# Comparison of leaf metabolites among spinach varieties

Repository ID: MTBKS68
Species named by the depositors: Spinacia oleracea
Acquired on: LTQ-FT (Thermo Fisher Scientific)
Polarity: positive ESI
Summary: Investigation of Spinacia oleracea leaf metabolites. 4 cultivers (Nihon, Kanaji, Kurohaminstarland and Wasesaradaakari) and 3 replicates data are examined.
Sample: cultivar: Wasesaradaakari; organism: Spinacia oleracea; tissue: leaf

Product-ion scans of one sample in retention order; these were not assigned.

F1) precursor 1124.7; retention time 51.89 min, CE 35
strong (>30%): 1065.8 1066.6
medium (5-30%): 995.6 1106.6
weak (<5%): 864.5 899.6 994.6 1038.7 1096.7 1105.7

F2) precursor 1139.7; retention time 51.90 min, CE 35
strong (>30%): 1081.6 1121.6
weak (<5%): 914.5 1010.5 1053.6 1082.6 1111.7

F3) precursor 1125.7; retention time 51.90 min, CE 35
strong (>30%): 1067.7 1107.6
medium (5-30%): 996.7 1066.1 1066.8
weak (<5%): 865.5 995.8 1039.7 1097.6 1106.6

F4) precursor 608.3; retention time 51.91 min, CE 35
strong (>30%): 547.3 548.3
medium (5-30%): 549.2 576.2
weak (<5%): 396.2 448.3 474.4 575.2 579.2 580.4

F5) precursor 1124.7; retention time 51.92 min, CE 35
strong (>30%): 1066.6
medium (5-30%): 995.6 1065.7 1106.5
weak (<5%): 864.6 899.5 994.7 1038.6 1067.6 1096.5

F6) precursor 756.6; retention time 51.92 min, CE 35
strong (>30%): 478.4 500.4 501.5 554.0 599.4 600.6 601.4 738.4 739.5 740.8

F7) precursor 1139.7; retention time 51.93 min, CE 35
strong (>30%): 1081.6 1121.6
weak (<5%): 914.5 1010.6 1053.6 1082.5 1111.6

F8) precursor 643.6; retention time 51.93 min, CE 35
strong (>30%): 625.4
medium (5-30%): 399.1 430.3 431.4 432.3 478.3 615.1
weak (<5%): 195.0 450.1 628.3

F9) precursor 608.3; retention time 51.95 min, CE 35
strong (>30%): 547.3 548.3
medium (5-30%): 549.3
weak (<5%): 395.2 396.2 448.3 575.4 576.3 579.4 580.3

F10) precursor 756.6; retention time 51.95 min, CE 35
strong (>30%): 478.5 496.5 739.6 740.6
medium (5-30%): 431.5 435.5 500.3 600.4 616.0 709.8

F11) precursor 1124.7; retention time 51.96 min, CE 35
strong (>30%): 1066.6
medium (5-30%): 995.6 1066.0 1106.6
weak (<5%): 864.5 899.5 994.7 1038.6 1062.7 1096.8

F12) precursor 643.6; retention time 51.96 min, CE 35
strong (>30%): 625.3
medium (5-30%): 413.5 431.3 432.4 478.2 505.8 520.1 611.2 614.8 626.3

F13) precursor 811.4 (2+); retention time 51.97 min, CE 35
strong (>30%): 680.1 736.7 737.5
medium (5-30%): 666.2 680.9 722.7 788.4 1164.5 1165.5 1222.5

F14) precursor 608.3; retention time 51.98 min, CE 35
strong (>30%): 547.3 548.2
medium (5-30%): 549.3 575.3 576.3
weak (<5%): 395.3 396.3 473.3 579.3 580.3

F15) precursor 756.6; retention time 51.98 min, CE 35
strong (>30%): 441.6 478.2 500.4 501.2 599.2 615.1 628.5 740.7
medium (5-30%): 398.4 496.3

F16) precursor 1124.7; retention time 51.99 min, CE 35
strong (>30%): 1066.6
medium (5-30%): 995.6 1065.7 1106.7
weak (<5%): 864.5 994.6 1038.7 1062.7 1096.7 1105.9

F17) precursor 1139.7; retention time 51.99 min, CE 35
strong (>30%): 1081.6 1121.6
medium (5-30%): 1010.5
weak (<5%): 879.4 1053.6 1082.7 1111.6

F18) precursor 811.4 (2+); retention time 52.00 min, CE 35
strong (>30%): 680.5 737.0
medium (5-30%): 666.2 679.8 722.8 736.3 788.3 1066.5 1164.6 1165.5

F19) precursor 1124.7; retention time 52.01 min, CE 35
strong (>30%): 1066.6
medium (5-30%): 995.5 1065.6 1105.8 1106.6
weak (<5%): 864.5 994.6 1038.6 1062.7 1096.7

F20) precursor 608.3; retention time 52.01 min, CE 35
strong (>30%): 547.3 548.3
medium (5-30%): 549.2 576.3
weak (<5%): 395.2 396.3 448.3 575.3 579.2 580.3

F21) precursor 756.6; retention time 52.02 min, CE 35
strong (>30%): 500.4 599.5 600.4 739.4 740.5
medium (5-30%): 336.8 478.3 502.4 709.5 710.5

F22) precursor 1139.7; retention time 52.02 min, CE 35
strong (>30%): 1081.5 1121.6
weak (<5%): 879.4 914.7 1010.5 1053.6 1111.6

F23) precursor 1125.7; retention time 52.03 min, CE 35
strong (>30%): 1066.8 1067.7
medium (5-30%): 996.6 1107.0 1107.7
weak (<5%): 865.5 995.8 1039.7 1065.5 1097.5

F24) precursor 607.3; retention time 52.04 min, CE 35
strong (>30%): 547.3
medium (5-30%): 395.2 548.3
weak (<5%): 473.3 515.2 575.2 576.3 579.4

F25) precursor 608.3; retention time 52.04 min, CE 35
strong (>30%): 547.3 548.3
medium (5-30%): 549.4 575.3 576.2
weak (<5%): 395.3 396.3 448.4 579.3 580.3

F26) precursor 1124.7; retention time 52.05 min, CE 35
strong (>30%): 1066.6
medium (5-30%): 995.7 1065.6 1105.7 1106.6
weak (<5%): 864.5 994.9 1038.6 1067.5 1096.6

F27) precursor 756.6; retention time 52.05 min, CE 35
strong (>30%): 478.3 479.3 496.5 500.4 562.8 573.3 599.4 600.3 739.6 740.6

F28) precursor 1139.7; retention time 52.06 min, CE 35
strong (>30%): 1081.6 1121.6
weak (<5%): 914.5 1010.6 1053.6 1082.6 1111.7

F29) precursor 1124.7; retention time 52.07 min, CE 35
strong (>30%): 1066.7 1106.6
medium (5-30%): 995.6 1038.6 1066.1 1096.6
weak (<5%): 864.6 949.7 1062.8 1067.6

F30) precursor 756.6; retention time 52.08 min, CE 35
strong (>30%): 478.5 500.3 553.9 599.3 600.5 601.4 710.1 739.5 740.6
medium (5-30%): 501.7

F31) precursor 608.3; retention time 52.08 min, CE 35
strong (>30%): 547.3 548.3
medium (5-30%): 395.3 575.3
weak (<5%): 396.2 473.3 549.3 576.3 579.3 580.3

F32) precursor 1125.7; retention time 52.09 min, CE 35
strong (>30%): 1067.6
medium (5-30%): 996.6 1066.5 1107.6
weak (<5%): 865.5 950.6 995.6 1039.6 1063.8 1097.6

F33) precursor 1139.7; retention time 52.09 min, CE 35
strong (>30%): 1081.6 1121.6
weak (<5%): 914.6 1010.6 1053.6 1082.4 1111.6

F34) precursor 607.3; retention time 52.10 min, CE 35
strong (>30%): 547.3
medium (5-30%): 395.3 548.3 575.2
weak (<5%): 473.3 515.2 579.4

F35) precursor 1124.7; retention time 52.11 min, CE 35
strong (>30%): 1065.8 1066.6
medium (5-30%): 995.8 1105.6 1106.6
weak (<5%): 864.6 994.9 1038.6 1062.7 1096.6

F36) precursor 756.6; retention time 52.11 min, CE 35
strong (>30%): 478.4 496.2 500.4 501.3 502.4 590.1 599.4 685.0 739.8 740.7

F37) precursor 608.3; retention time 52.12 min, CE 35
strong (>30%): 547.3 548.3
medium (5-30%): 395.2 396.2 549.3 575.3 576.3
weak (<5%): 473.2 579.3 580.3

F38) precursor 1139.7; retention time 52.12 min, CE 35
strong (>30%): 1081.5 1121.6
weak (<5%): 914.6 1010.6 1053.7 1082.5 1111.5

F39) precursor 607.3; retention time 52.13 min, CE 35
strong (>30%): 547.3
medium (5-30%): 395.2 548.3 575.2
weak (<5%): 473.3 515.3 578.3 579.3

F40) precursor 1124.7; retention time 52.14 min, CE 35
strong (>30%): 1065.6 1066.6
medium (5-30%): 995.6 1105.8 1106.7
weak (<5%): 864.6 994.5 1037.8 1038.7 1096.7

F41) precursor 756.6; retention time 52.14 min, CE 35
strong (>30%): 433.3 496.4 500.5 502.5 562.8 599.5 600.6 710.8 739.6 740.5

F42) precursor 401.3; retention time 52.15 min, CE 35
strong (>30%): 145.3 187.2 392.2
medium (5-30%): 197.2 209.2 221.2 265.2 331.2 343.3 383.4

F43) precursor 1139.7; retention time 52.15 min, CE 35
strong (>30%): 1081.6 1121.6
weak (<5%): 879.4 914.5 1010.5 1053.5 1111.6

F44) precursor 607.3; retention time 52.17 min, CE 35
strong (>30%): 547.3
medium (5-30%): 395.2 548.4 575.2
weak (<5%): 363.2 473.2 515.2 579.3

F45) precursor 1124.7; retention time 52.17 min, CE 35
strong (>30%): 1066.7
medium (5-30%): 995.6 1066.1 1106.6
weak (<5%): 864.5 949.7 1038.6 1062.7 1067.6 1096.6

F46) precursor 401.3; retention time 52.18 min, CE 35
strong (>30%): 145.3 187.3 221.2 275.5 278.3 331.1 332.2 343.3 383.2 392.3

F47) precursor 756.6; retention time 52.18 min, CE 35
strong (>30%): 478.2 500.5 590.9 599.4 600.6 739.6 740.6
medium (5-30%): 465.2 501.4 601.5

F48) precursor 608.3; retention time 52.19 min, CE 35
strong (>30%): 547.3 548.3
medium (5-30%): 395.3 396.2 549.3 575.3 576.3
weak (<5%): 448.2 579.3 580.3

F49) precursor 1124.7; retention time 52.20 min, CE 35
strong (>30%): 1066.5
medium (5-30%): 995.5 1106.6
weak (<5%): 864.4 899.6 949.5 1038.8 1062.7 1067.6 1096.6

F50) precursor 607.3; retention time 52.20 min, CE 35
strong (>30%): 547.3
medium (5-30%): 395.2 548.3 575.3
weak (<5%): 363.4 473.2 515.2 579.4

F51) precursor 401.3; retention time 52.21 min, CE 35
strong (>30%): 145.2 187.2 209.2 331.3 343.3 383.4 392.3
medium (5-30%): 173.3 265.2 278.3

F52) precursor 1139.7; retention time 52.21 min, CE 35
strong (>30%): 1081.6 1121.6
weak (<5%): 879.6 914.4 1010.5 1053.5 1082.6 1111.7

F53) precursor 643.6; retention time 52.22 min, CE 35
strong (>30%): 625.3
medium (5-30%): 195.2 430.2 431.1 449.3 478.2 520.5 537.6 611.1 626.5

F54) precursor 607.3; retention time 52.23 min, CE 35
strong (>30%): 547.2
medium (5-30%): 395.2 548.2 575.2
weak (<5%): 363.3 473.3 515.2 578.3 579.3

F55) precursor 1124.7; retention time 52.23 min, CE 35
strong (>30%): 1065.8 1066.6
medium (5-30%): 995.7 1105.8 1106.7
weak (<5%): 864.5 994.8 1038.6 1062.7 1096.6

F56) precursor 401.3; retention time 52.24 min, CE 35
strong (>30%): 145.2 187.3 343.3 392.3
medium (5-30%): 173.2 197.3 209.3 221.2 265.2 383.2

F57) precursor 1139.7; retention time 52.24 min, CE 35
strong (>30%): 1081.6 1121.5
weak (<5%): 914.4 1010.5 1053.6 1082.5 1111.6

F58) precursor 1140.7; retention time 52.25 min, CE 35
strong (>30%): 1082.6 1122.6
medium (5-30%): 1081.8 1121.8
weak (<5%): 915.5 1011.5 1054.6 1112.7

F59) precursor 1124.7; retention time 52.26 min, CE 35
strong (>30%): 1066.6
medium (5-30%): 995.6 1106.7
weak (<5%): 864.3 899.6 994.8 1038.7 1062.5 1067.5 1096.7

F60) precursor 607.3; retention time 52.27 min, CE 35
strong (>30%): 547.3
medium (5-30%): 395.3 548.2 575.3
weak (<5%): 461.3 473.3 515.3 578.3 579.2

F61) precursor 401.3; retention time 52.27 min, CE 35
strong (>30%): 145.2 187.3 392.3
medium (5-30%): 173.2 209.3 221.2 265.2 278.1 331.1 343.2

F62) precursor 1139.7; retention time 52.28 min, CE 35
strong (>30%): 1081.5 1121.6
weak (<5%): 914.5 1010.5 1053.6 1082.6 1111.6

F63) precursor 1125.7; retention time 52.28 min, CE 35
strong (>30%): 1067.6
medium (5-30%): 996.6 1066.9 1107.0 1107.8
weak (<5%): 995.5 1039.6 1063.6 1066.0 1097.6

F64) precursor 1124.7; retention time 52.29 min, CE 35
strong (>30%): 1066.1 1066.7 1106.6
medium (5-30%): 995.6
weak (<5%): 864.6 899.5 994.6 1038.7 1062.8 1096.7

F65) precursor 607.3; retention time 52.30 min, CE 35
strong (>30%): 547.3
medium (5-30%): 395.2 548.3 575.3
weak (<5%): 363.3 461.2 473.3 515.3 578.4 579.3

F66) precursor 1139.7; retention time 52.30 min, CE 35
strong (>30%): 1081.6 1121.6
weak (<5%): 879.4 914.4 1010.5 1053.5 1082.6 1111.5

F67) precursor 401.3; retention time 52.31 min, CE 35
strong (>30%): 145.3 171.0 187.3 197.2 209.3 317.3 331.3 383.5 392.3
medium (5-30%): 305.1

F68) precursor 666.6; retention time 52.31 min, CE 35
strong (>30%): 499.8 501.3 607.5 648.2
medium (5-30%): 277.6 336.2 498.0 535.5 620.5 626.2

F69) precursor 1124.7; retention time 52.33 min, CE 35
strong (>30%): 1066.7
medium (5-30%): 995.5 1065.8 1106.7
weak (<5%): 864.6 899.6 994.7 1038.6 1096.7 1105.8

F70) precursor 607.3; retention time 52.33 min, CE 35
strong (>30%): 547.3
medium (5-30%): 395.2 548.3 575.2 579.3
weak (<5%): 363.2 396.3 473.3 515.3 580.3

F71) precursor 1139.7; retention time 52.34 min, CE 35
strong (>30%): 1081.5 1121.6
weak (<5%): 914.5 1010.6 1053.5 1077.7 1082.4 1111.6

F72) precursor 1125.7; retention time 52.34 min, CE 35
strong (>30%): 1066.8 1067.6
medium (5-30%): 996.6 1106.7 1107.7
weak (<5%): 865.4 995.6 1039.6 1065.8 1097.7

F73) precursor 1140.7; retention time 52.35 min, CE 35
strong (>30%): 1082.6 1122.6
medium (5-30%): 1081.7 1121.8
weak (<5%): 1010.8 1011.7 1054.7 1112.5

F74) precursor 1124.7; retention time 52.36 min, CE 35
strong (>30%): 1066.5
medium (5-30%): 995.6 1106.6
weak (<5%): 864.6 899.5 1038.6 1062.6 1067.7 1096.7 1105.9

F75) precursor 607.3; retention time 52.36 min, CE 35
strong (>30%): 547.3
medium (5-30%): 395.3 548.3 575.2 579.2
weak (<5%): 363.2 473.2 515.2 519.4 580.3

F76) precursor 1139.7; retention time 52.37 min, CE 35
strong (>30%): 1081.5 1121.5
weak (<5%): 914.5 1010.5 1053.7 1082.5 1111.6

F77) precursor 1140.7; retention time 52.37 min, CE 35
strong (>30%): 1082.5 1122.6
weak (<5%): 915.6 1011.5 1054.6 1078.4 1083.5 1112.6 1123.4

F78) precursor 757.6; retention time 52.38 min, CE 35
strong (>30%): 478.9 496.5 500.3 501.4 521.1 546.2 599.4 600.3 681.5 740.8

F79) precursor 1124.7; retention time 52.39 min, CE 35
strong (>30%): 1066.7 1106.6
medium (5-30%): 995.6 1066.1
weak (<5%): 864.5 994.8 1038.6 1062.7 1096.7 1105.9

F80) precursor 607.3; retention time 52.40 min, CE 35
strong (>30%): 547.3
medium (5-30%): 395.2 548.3 575.2 579.2
weak (<5%): 363.3 473.4 487.3 519.3 580.3

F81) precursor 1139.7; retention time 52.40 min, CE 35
strong (>30%): 1081.6 1121.6
weak (<5%): 879.4 914.5 1010.6 1053.6 1082.5 1111.5

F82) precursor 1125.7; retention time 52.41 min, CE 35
strong (>30%): 1067.6
medium (5-30%): 996.6 1066.8 1107.6
weak (<5%): 865.5 995.6 1039.6 1063.6 1065.8 1097.6

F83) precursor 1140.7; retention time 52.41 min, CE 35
strong (>30%): 1082.5 1122.6
weak (<5%): 1011.5 1054.7 1083.6 1112.5

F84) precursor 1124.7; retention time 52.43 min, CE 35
strong (>30%): 1066.5
medium (5-30%): 995.7 1106.8
weak (<5%): 949.7 994.8 1038.6 1062.7 1067.7 1096.7 1106.1

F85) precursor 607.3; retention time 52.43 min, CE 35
strong (>30%): 547.2
medium (5-30%): 395.2 548.3 575.2 579.2
weak (<5%): 363.2 473.2 487.4 519.3 580.4

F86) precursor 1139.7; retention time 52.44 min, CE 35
strong (>30%): 1081.6 1121.7
weak (<5%): 879.5 1010.7 1053.6 1077.7 1082.6 1111.5

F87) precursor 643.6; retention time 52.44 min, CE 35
strong (>30%): 625.3
medium (5-30%): 429.4 431.2 478.1 520.3 598.3 607.4 608.4 628.0
weak (<5%): 303.0

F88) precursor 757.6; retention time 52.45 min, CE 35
strong (>30%): 478.6 501.3 600.6 741.4
medium (5-30%): 317.2 496.3 503.6 609.7 726.3 739.1

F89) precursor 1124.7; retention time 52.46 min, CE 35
strong (>30%): 1066.5
medium (5-30%): 995.6 1106.6
weak (<5%): 864.5 899.6 949.7 1038.7 1062.7 1067.6 1096.6

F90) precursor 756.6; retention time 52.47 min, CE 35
strong (>30%): 500.4 553.3 599.4 600.5 739.6 740.6
medium (5-30%): 369.2 434.3 478.6 737.6

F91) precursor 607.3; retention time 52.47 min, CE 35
strong (>30%): 547.3
medium (5-30%): 395.2 548.3 575.2 579.3
weak (<5%): 363.2 473.3 519.3 580.4 589.2

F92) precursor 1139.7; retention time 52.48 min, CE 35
strong (>30%): 1081.6 1121.6
weak (<5%): 914.5 1010.7 1053.6 1082.5 1111.6

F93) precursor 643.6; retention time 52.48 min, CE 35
strong (>30%): 625.2
medium (5-30%): 431.2 450.4 478.3 479.2 486.8 520.4 533.6 588.5 626.4

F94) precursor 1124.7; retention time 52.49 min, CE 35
strong (>30%): 1065.6 1066.6
medium (5-30%): 995.6 1105.7 1106.6
weak (<5%): 864.5 994.6 1038.6 1062.7 1096.7

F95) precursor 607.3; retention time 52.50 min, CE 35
strong (>30%): 547.3
medium (5-30%): 395.2 548.3 579.3
weak (<5%): 363.2 396.3 473.2 519.1 575.3 580.4

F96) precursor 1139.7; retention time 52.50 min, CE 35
strong (>30%): 1081.5 1121.6
medium (5-30%): 1010.5
weak (<5%): 914.5 1053.6 1082.7 1111.5

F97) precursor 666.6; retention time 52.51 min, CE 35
strong (>30%): 487.4 501.0 657.9
medium (5-30%): 332.4 397.5 601.1 607.5 616.9 630.9 657.0

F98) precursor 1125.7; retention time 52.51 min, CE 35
strong (>30%): 1067.6
medium (5-30%): 996.5 1066.9 1107.7
weak (<5%): 865.6 995.6 1039.6 1063.8 1097.7 1107.1

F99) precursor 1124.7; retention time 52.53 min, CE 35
strong (>30%): 1066.6
medium (5-30%): 995.5 1106.6
weak (<5%): 864.6 1038.5 1062.6 1067.5 1096.7

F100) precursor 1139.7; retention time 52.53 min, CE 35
strong (>30%): 1081.6 1121.6
weak (<5%): 1010.6 1053.5 1082.4 1111.6
